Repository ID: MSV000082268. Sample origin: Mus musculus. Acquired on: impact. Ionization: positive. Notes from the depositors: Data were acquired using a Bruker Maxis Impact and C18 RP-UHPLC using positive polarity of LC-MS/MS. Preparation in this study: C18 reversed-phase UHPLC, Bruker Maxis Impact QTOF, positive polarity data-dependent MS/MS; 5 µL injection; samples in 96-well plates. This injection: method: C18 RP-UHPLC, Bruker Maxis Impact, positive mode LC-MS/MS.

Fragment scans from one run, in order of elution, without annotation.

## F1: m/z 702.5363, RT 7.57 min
# dominant
133.0845; 177.1116; 425.2870; 503.3084
# major
89.0591; 504.3036
# minor
129.0561; 134.0892; 178.1160; 221.1371; 265.1618; 385.2984; 403.3037; 425.2149; 426.2967; 460.2807; 702.5345

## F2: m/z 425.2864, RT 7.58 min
# dominant
425.2850
# major
355.2159
# minor
237.1197; 311.2953; 313.2058; 337.2025; 339.2199; 357.2232

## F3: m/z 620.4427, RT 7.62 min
# dominant
540.0058
# major
475.9933; 477.9893; 558.0159; 620.4379
# minor
248.9803; 269.9366; 289.9412; 331.9539; 351.9594; 353.9551; 393.9706; 413.9778; 415.9713; 455.9867; 457.9824; 541.0078
# trace
125.9895; 226.9772; 247.9293; 287.9458; 288.9285; 290.9264; 291.9337; 329.9569; 333.9494; 352.9430; 371.9649; 373.9663; 395.9692; 411.9814; 416.9613; 478.9937; 494.0018; 495.9922; 559.0248

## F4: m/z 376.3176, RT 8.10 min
# dominant
376.3167
# minor
335.1736; 337.2003; 351.1635

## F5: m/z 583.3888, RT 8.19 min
# dominant
583.3918
# trace
447.2793; 581.3672

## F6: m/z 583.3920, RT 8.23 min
# dominant
583.3907
# trace
389.2462

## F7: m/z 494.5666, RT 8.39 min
# dominant
494.5657
# major
492.3450

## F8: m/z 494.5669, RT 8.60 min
# dominant
494.5665
# minor
184.9497; 186.9457
# trace
187.9498; 341.3104

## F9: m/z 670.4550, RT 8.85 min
# dominant
670.4539
# minor
389.2480

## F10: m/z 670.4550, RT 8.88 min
# dominant
670.4555
# trace
389.2473

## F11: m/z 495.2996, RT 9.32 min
# dominant
495.2997
# trace
270.3159

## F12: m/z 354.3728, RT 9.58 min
# dominant
354.3729
# major
284.2943
# minor
285.2969

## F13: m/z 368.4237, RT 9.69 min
# dominant
368.4249
# minor
284.2922
# trace
366.3748

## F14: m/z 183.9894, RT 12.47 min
# dominant
113.9620; 118.9415
# major
71.9288; 72.9362; 90.9464; 97.9680; 130.9648; 131.9731; 136.9521; 141.9568; 148.9597; 148.9736
# minor
55.9356; 56.9424; 84.9613; 88.9316; 89.9386; 100.9413; 102.9465; 106.9401; 107.9463; 108.9573; 112.9555; 114.9611; 115.9406; 116.9690; 124.9519; 125.9600; 126.9660; 128.9371; 140.9500; 142.9625; 147.9660; 150.9563; 154.9630; 159.9687
